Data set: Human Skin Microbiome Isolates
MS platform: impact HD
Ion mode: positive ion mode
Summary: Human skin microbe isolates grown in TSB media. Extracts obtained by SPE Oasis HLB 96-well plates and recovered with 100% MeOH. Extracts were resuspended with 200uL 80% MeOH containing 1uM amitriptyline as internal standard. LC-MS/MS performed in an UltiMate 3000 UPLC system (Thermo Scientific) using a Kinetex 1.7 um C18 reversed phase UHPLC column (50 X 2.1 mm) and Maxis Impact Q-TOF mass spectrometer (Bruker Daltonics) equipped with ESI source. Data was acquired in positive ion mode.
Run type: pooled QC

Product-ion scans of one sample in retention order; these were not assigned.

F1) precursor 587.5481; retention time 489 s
310.3066|10  529.3788|19  558.0140|21  585.4468|330  586.0449|10  587.5474|999

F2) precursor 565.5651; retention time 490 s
209.0969|212  237.0939|114  281.2812|179  282.2648|999  283.2683|188  284.2771|45  299.2914|225  300.2946|34  309.3136|144  310.2984|993  311.3007|224  312.3047|44  327.3257|233  328.3284|41  562.3085|22  565.5671|53

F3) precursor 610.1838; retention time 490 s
73.0087|99  149.0186|192  167.0312|189  221.0655|190  239.0775|446  240.0784|109  266.9837|125  281.0371|135  284.9960|435  285.9964|111  299.0488|441  300.0490|123  355.0599|999  356.0608|349  357.0583|199  400.9767|90  415.0298|90  418.9888|163

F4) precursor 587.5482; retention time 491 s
413.9643|6  475.9933|9  529.3865|18  558.0123|15  584.3948|7  584.5965|6  585.3442|8  585.3815|9  585.4482|182  586.0449|11  587.5468|999

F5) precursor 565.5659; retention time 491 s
209.0961|128  210.1020|26  237.0950|37  281.2816|187  282.2651|999  283.2673|154  284.2773|33  299.2928|156  300.2970|49  309.3151|111  310.2980|806  311.3013|277  312.3053|34  327.3253|190  328.3273|44  562.3799|29  563.3693|22  565.5615|55

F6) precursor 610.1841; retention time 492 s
73.0089|118  149.0185|191  167.0313|210  221.0657|214  239.0776|468  240.0789|112  266.9840|131  281.0372|145  284.9959|451  285.9963|120  299.0488|450  300.0495|125  355.0599|999  356.0608|365  357.0580|203  400.9771|102  415.0294|100  418.9888|165

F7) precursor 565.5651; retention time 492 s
109.0680|27  209.0960|212  210.0978|23  237.0948|100  281.2809|222  282.2653|999  283.2692|246  284.2776|74  299.2949|178  300.2946|42  309.3135|163  310.2985|994  311.3022|217  312.3053|60  327.3245|209  328.3307|78  563.3724|42  565.5646|37

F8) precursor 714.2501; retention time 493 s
103.0210|37  105.0369|999  106.0421|110  122.0665|868  123.0686|39  311.2852|24  711.4070|34  712.4360|24  712.6191|24

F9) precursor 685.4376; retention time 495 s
685.4373|999

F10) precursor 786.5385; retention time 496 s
105.0376|624  106.0411|78  122.0668|698  123.0692|89  124.0574|999  125.0598|80  439.1967|81  495.2622|488  496.2659|182  551.3258|695  552.3304|259  553.3352|58  607.3902|636  608.3939|315  609.3977|69  663.4545|604  664.4587|279  665.4617|59

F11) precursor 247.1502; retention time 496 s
83.0243|55  107.0294|76  120.0509|35  124.0572|999  125.0576|39  148.0602|216  150.0660|23  154.0482|28  165.0887|134

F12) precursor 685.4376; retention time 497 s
685.4371|999

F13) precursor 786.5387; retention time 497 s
105.0374|457  106.0416|33  122.0664|546  123.0693|44  124.0573|999  125.0596|91  439.1993|56  495.2622|434  496.2657|127  551.3267|613  552.3308|222  553.3340|47  607.3906|618  608.3938|263  609.3965|43  663.4543|441  664.4587|237  665.4614|47

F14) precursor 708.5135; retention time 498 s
383.1304|25  439.1986|118  440.1991|42  495.2632|999  496.2656|308  497.2635|68  551.3259|929  552.3307|389  553.3321|96  607.3915|824  608.3937|326  609.3948|79  663.4535|531  664.4582|309  665.4608|58

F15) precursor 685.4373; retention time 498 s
685.4370|999

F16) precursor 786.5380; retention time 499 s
105.0375|401  106.0422|28  122.0662|460  123.0691|50  124.0573|999  125.0591|72  439.1976|62  495.2621|437  496.2655|147  551.3269|597  552.3301|235  553.3331|47  607.3909|629  608.3940|293  609.3992|50  663.4548|468  664.4575|232  665.4590|48

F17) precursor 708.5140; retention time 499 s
105.0386|20  383.1326|27  439.1982|184  440.1989|51  495.2634|999  496.2657|321  497.2672|60  551.3271|994  552.3312|451  553.3350|95  607.3909|928  608.3950|414  609.3979|76  663.4540|656  664.4571|303  665.4622|69

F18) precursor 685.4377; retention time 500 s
685.4376|999

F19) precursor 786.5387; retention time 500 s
105.0376|407  106.0411|33  122.0664|484  123.0685|51  124.0573|999  125.0602|75  439.1977|71  495.2624|477  496.2651|145  551.3274|623  552.3304|225  553.3319|57  607.3907|638  608.3939|285  609.4000|64  663.4549|464  664.4590|235  665.4614|47

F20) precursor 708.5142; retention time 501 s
383.1327|35  439.1981|154  440.2022|54  495.2626|874  496.2651|281  497.2719|38  551.3265|999  552.3297|391  553.3342|59  607.3901|808  608.3936|426  609.3988|103  663.4545|589  664.4562|283  665.4627|84  687.4675|21  708.5098|29

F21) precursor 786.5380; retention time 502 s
105.0375|368  106.0403|37  122.0664|349  123.0679|44  124.0575|999  125.0602|85  439.1992|74  495.2627|440  496.2658|133  551.3268|539  552.3306|229  553.3376|34  607.3910|527  608.3936|237  609.3994|37  663.4540|386  664.4572|182  665.4596|47

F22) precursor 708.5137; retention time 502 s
439.1987|130  440.2024|35  495.2615|999  496.2645|265  497.2677|58  551.3271|985  552.3286|431  553.3315|96  607.3912|896  608.3942|383  609.4014|79  663.4545|598  664.4567|309  665.4621|67

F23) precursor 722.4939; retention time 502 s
439.1984|41  495.2631|177  496.2668|62  551.3262|185  552.3301|69  607.3906|162  608.3945|67  663.4546|108  664.4581|47  685.4373|999  686.4414|291

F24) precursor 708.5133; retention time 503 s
383.1357|35  439.1967|186  440.2020|47  495.2618|867  496.2656|338  497.2719|57  551.3263|999  552.3312|367  553.3330|37  607.3900|792  608.3937|404  609.3986|85  663.4525|574  664.4578|317  665.4613|71

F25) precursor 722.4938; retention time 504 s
439.1967|49  495.2624|239  496.2663|71  551.3266|246  552.3304|92  607.3898|196  608.3942|86  663.4542|126  664.4581|63  685.4370|999  686.4410|304

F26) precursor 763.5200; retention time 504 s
100.0410|25  100.0793|24  101.0380|999  102.0417|33  102.0946|533  103.0992|46  194.9801|23  439.2041|28  495.2602|241  496.2646|76  551.3265|244  552.3355|95  607.3903|257  608.3964|100  663.4536|228  664.3168|22  664.4668|58  665.4584|23

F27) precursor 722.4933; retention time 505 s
439.1976|59  495.2628|263  496.2666|79  551.3268|260  552.3293|96  607.3909|211  608.3944|93  663.4548|119  664.4583|60  685.4368|999  686.4408|300

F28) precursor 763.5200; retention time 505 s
98.0389|36  100.0780|44  101.0380|999  102.0371|31  102.0946|596  103.0973|47  383.1351|31  439.1961|40  495.2621|273  496.2632|72  497.2695|23  551.3260|341  552.3328|96  607.3907|287  608.3942|89  609.4020|39  663.4549|171  664.4642|52

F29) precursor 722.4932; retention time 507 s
439.1974|40  495.2626|198  496.2657|68  551.3268|200  552.3300|70  607.3898|146  608.3937|59  663.4548|100  664.4565|38  685.4368|999  686.4400|291

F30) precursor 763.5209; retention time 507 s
60.0056|26  98.0379|46  101.0379|999  102.0394|70  102.0947|548  196.9723|32  439.2050|28  495.2625|231  496.2655|135  551.3280|255  552.3286|87  553.3260|26  607.3905|213  608.3940|132  663.4540|130  664.3146|30  664.4547|85  760.5140|33

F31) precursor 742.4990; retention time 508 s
80.0129|530  83.0248|247  439.2008|34  495.2637|230  496.2700|110  551.3268|328  552.3271|126  607.3841|340  608.3943|120  663.4589|197  664.4606|105  685.4359|999  686.4413|262  686.5026|38  687.4489|92

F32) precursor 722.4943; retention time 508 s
439.1981|37  495.2623|177  496.2658|55  551.3267|184  552.3295|69  607.3902|142  608.3951|66  663.4537|87  664.4573|39  685.4370|999  686.4406|309

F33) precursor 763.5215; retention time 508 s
100.0420|37  101.0382|999  102.0415|81  102.0953|405  103.0994|27  439.1948|48  495.2619|254  496.2669|47  551.3266|343  552.3334|63  553.3477|31  607.3907|327  608.3872|113  663.4553|133  664.3205|26  664.4517|59  665.4525|26  721.4293|23

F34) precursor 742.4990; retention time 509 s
80.0124|609  83.0244|321  439.2002|123  440.1977|41  495.2643|337  496.2606|105  551.3248|345  552.3295|95  607.3918|314  608.3939|155  663.4553|340  664.4586|92  685.4370|999  686.4415|423  687.4426|74

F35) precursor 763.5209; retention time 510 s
98.0357|23  100.0811|37  101.0380|999  102.0416|96  102.0950|246  103.0966|36  194.9844|28  495.2622|171  496.2658|34  551.3254|166  552.3358|56  607.3913|192  608.4077|38  663.4590|110  664.3183|23  664.4500|39

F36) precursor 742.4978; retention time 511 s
80.0132|636  83.0249|307  194.9811|58  299.0522|69  439.2075|57  495.2676|410  496.2663|112  551.3223|427  551.5099|47  552.3323|162  607.3908|238  608.3927|102  663.4536|284  664.4524|148  685.4387|999  686.4402|569  687.4432|108  740.0900|60

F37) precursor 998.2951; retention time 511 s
223.0446|129  284.9949|140  297.0693|93  299.0483|354  300.0495|89  341.0093|87  355.0599|999  356.0606|314  357.0598|191  359.0190|401  360.0194|134  371.0915|492  372.0923|163  373.0833|91  429.0819|352  430.0824|170  431.0815|112  445.1152|195

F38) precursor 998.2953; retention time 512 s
223.0448|150  284.9956|134  299.0487|342  300.0481|91  341.0071|82  355.0598|999  356.0604|315  357.0583|195  359.0191|357  360.0190|119  371.0922|443  372.0925|174  373.0867|118  429.0824|342  430.0844|159  431.0813|102  445.1138|176  446.1141|81

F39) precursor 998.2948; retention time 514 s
223.0454|147  281.0370|86  284.9961|123  297.0696|104  299.0486|388  300.0493|109  355.0603|999  356.0614|296  357.0597|187  359.0196|357  360.0186|116  371.0919|500  372.0944|175  373.0840|111  429.0822|353  430.0846|157  431.0803|96  445.1138|187

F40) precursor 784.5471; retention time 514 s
103.0235|42  105.0377|494  122.0665|816  123.0698|90  124.0577|999  439.1942|86  495.2604|333  496.2672|159  551.3272|683  552.3317|181  607.3890|582  608.3928|249  609.3996|64  663.4528|370  664.4562|259  665.4638|50  781.5074|68  782.1960|39

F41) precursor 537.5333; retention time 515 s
281.2802|167  282.2654|999  283.2683|212  299.2926|161  300.2954|36  537.5328|27

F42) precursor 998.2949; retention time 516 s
223.0449|163  281.0376|93  284.9948|142  297.0689|98  299.0490|355  355.0600|999  356.0618|350  357.0579|185  359.0185|442  360.0181|125  371.0930|472  372.0936|179  373.0865|122  429.0819|394  430.0835|148  431.0809|98  445.1150|194  446.1160|96

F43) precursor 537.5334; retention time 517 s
281.2814|158  282.2653|999  283.2691|202  284.2738|24  299.2930|175  300.2972|44  537.5330|26

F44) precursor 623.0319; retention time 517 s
289.9284|53  331.9416|86  333.9416|50  351.9503|108  353.9467|49  373.9580|44  393.9625|194  395.9572|52  413.9662|108  415.9673|157  455.9838|252  457.9800|78  475.9870|207  477.9841|385  540.0041|999  541.0062|117  558.0150|291  623.0311|960

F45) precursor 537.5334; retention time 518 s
281.2804|155  282.2654|999  283.2689|211  284.2740|23  299.2927|178  300.2963|46  537.5338|20

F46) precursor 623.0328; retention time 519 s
269.9218|62  287.9339|62  289.9299|64  291.9259|54  331.9429|103  351.9500|67  393.9622|256  395.9600|69  413.9673|182  415.9641|106  455.9825|205  457.9814|66  475.9914|171  477.9833|353  540.0037|918  541.0043|122  558.0139|259  623.0306|999

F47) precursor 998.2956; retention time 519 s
167.0333|108  223.0439|140  225.0230|112  281.0368|98  284.9953|97  299.0484|294  355.0603|999  356.0616|391  357.0590|203  359.0189|425  360.0207|131  371.0932|494  372.0925|117  373.0917|87  429.0810|337  430.0829|99  445.1154|146  503.1047|99

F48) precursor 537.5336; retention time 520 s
281.2808|159  282.2655|999  283.2690|215  284.2726|21  299.2929|178  300.2959|40  537.5327|22

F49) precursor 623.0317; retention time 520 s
289.9317|53  309.9380|45  331.9449|103  333.9421|51  351.9482|107  373.9527|58  393.9644|212  413.9707|175  415.9626|123  455.9812|226  457.9826|54  475.9896|204  477.9853|440  540.0040|952  541.0056|116  558.0146|298  559.5175|58  623.0312|999

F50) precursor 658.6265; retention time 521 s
105.0362|63  122.0649|59  281.2801|451  282.2646|999  283.2693|257  284.2723|39  299.2926|675  300.2946|122  301.2976|30  439.1992|25  460.2912|35  495.2634|86  537.5337|385  538.5370|174  539.5487|29  551.3270|92  655.4279|35  655.5969|30

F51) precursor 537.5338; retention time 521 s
281.2813|127  282.2654|999  283.2687|199  284.2728|22  299.2927|153  300.2961|30

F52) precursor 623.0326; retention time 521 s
269.9234|91  289.9300|52  290.9129|61  331.9468|105  351.9491|84  373.9573|54  393.9620|245  395.9577|55  413.9704|135  415.9674|112  455.9840|147  457.9775|69  475.9891|223  477.9871|399  540.0037|888  541.0106|145  558.0166|272  623.0308|999

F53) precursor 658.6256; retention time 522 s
105.0366|34  281.2818|387  282.2653|999  283.2706|167  299.2941|567  300.2948|95  439.1958|49  440.2206|29  460.2912|50  495.2667|90  537.5349|207  538.5350|125  551.3238|63  607.3931|50  655.5615|28

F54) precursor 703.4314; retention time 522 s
299.0528|34  355.0591|42  495.2591|83  551.3329|104  607.3896|61  662.9857|39  663.4622|39  700.4560|57  701.3270|30  701.4111|31  701.5483|40  703.4293|999

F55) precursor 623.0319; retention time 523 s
269.9225|48  287.9306|60  289.9312|77  331.9432|156  351.9506|98  352.9349|46  393.9641|180  413.9717|138  415.9655|167  455.9827|181  457.9819|46  475.9898|198  477.9844|432  478.9758|46  540.0032|951  541.0107|95  558.0149|333  623.0330|999

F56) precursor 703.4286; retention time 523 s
64.9390|30  175.0127|36  196.9739|41  223.0470|33  299.0550|31  355.0607|81  495.2656|98  551.3247|83  607.3845|39  663.4587|57  700.4509|86  701.4608|55  703.4290|999

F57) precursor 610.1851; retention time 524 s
149.0192|137  167.0301|186  221.0649|189  239.0780|363  240.0811|149  241.0753|110  266.9821|110  281.0353|92  284.9964|574  299.0481|478  300.0484|142  301.0449|113  344.9633|97  355.0608|999  356.0615|443  357.0595|176  415.0262|95  418.9863|158

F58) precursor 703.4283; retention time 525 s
158.9404|64  355.0564|77  356.0599|44  495.2636|71  607.3920|87  632.3633|35  663.4570|42  700.4628|71  700.5495|38  701.4173|38  701.4619|61  703.4282|999

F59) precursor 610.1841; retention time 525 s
149.0185|238  167.0315|190  221.0647|199  225.0233|101  239.0765|501  266.9893|85  281.0391|80  284.9950|500  286.0015|100  299.0480|523  300.0475|98  301.0437|110  344.9640|99  355.0595|999  356.0620|461  357.0591|223  415.0294|130  418.9863|203

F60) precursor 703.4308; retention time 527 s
223.0457|28  226.9316|34  495.2637|25  551.3300|59  607.3980|40  663.4489|43  700.4547|37  701.4031|36  703.4282|999

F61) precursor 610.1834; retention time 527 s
73.0103|103  149.0174|202  167.0316|211  221.0654|246  239.0765|423  266.9850|211  281.0389|105  284.9970|597  285.9950|169  299.0489|434  300.0511|124  344.9637|187  355.0594|999  356.0608|442  357.0636|182  415.0258|134  418.9904|198  419.9846|161

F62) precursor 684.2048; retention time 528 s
149.0186|185  167.0316|229  221.0651|190  225.0252|362  239.0772|462  240.0784|109  284.9958|200  299.0489|263  341.0079|259  342.0082|102  355.0594|537  356.0600|183  359.0193|999  360.0190|315  361.0172|215  418.9886|120  429.0826|480  430.0825|181

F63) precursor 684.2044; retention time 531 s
73.0083|120  149.0184|172  167.0307|243  221.0650|186  225.0240|338  239.0778|432  284.9949|192  299.0491|258  341.0076|268  342.0087|116  355.0603|544  356.0600|185  359.0195|999  360.0196|336  361.0166|188  429.0822|474  430.0829|245  431.0824|119

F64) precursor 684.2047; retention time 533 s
73.0087|135  149.0181|195  167.0319|248  221.0656|165  225.0242|347  239.0777|465  284.9949|184  299.0480|233  341.0075|277  355.0601|580  356.0618|166  357.0561|108  359.0186|999  360.0204|338  361.0168|194  429.0823|477  430.0840|212  431.0811|145

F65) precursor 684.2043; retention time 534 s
73.0086|132  149.0188|214  167.0317|223  221.0654|191  225.0246|407  239.0773|486  240.0773|100  284.9956|255  299.0488|210  341.0081|263  355.0603|475  356.0608|139  359.0189|999  360.0200|356  361.0163|189  429.0829|519  430.0836|155  431.0810|125

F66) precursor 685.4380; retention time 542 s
73.0099|7  225.0233|11  226.9349|10  239.0790|13  283.2508|17  297.2664|17  311.2832|29  312.2856|14  341.0044|9  355.0568|15  357.0553|11  359.0163|18  360.0176|11  519.2570|9  566.5221|7  683.4423|11  683.6422|17  685.4384|999

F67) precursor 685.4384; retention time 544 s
158.9386|12  167.0316|19  225.0226|13  226.9330|10  283.2455|17  297.2655|25  311.2820|30  312.2866|15  355.0542|11  356.0607|9  359.0164|20  429.0826|25  430.0815|9  565.5158|16  682.6440|14  683.4342|16  683.6304|20  685.4378|999

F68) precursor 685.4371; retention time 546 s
149.0177|30  158.9372|25  216.9030|13  226.9317|12  239.0772|15  297.2660|20  299.0472|12  311.2806|55  312.2898|11  355.0587|10  356.0645|16  359.0174|45  360.0217|16  429.0869|26  682.2827|12  682.6292|10  683.6410|15  685.4364|999

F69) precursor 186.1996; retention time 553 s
74.0604|106  142.1301|53  186.1990|999

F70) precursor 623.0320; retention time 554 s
269.9240|47  289.9296|54  329.9484|53  331.9434|122  351.9518|84  353.9446|49  393.9637|201  411.9749|47  413.9685|148  415.9645|144  455.9838|211  457.9789|59  475.9894|212  477.9842|336  540.0040|999  541.0078|107  558.0156|300  623.0320|998

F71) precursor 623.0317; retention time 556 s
216.9040|73  226.9324|65  289.9295|61  290.9149|51  331.9419|98  351.9502|98  393.9628|189  413.9709|115  415.9672|137  455.9849|172  457.9802|62  475.9892|193  477.9855|365  478.9828|51  540.0040|962  541.0092|78  558.0176|316  623.0327|999

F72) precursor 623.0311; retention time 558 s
125.9624|42  287.9333|41  289.9296|59  331.9414|104  351.9504|78  353.9442|52  393.9631|212  395.9600|38  413.9706|127  415.9655|122  455.9825|169  457.9785|57  475.9899|201  477.9844|332  540.0044|894  541.0086|93  558.0148|242  623.0321|999

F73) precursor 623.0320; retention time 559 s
125.9629|47  289.9297|57  290.9145|50  291.9256|44  331.9424|124  351.9515|68  353.9485|47  393.9632|215  413.9695|138  415.9658|134  455.9834|199  457.9794|69  475.9901|225  477.9843|317  540.0033|969  541.0038|100  558.0146|311  623.0321|999

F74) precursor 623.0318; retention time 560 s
269.9222|44  287.9344|46  289.9305|83  331.9438|148  351.9506|91  353.9458|53  373.9557|43  393.9628|244  413.9718|158  415.9664|119  455.9817|194  457.9804|85  475.9897|221  477.9859|391  540.0035|999  541.0066|104  558.0144|317  623.0318|986
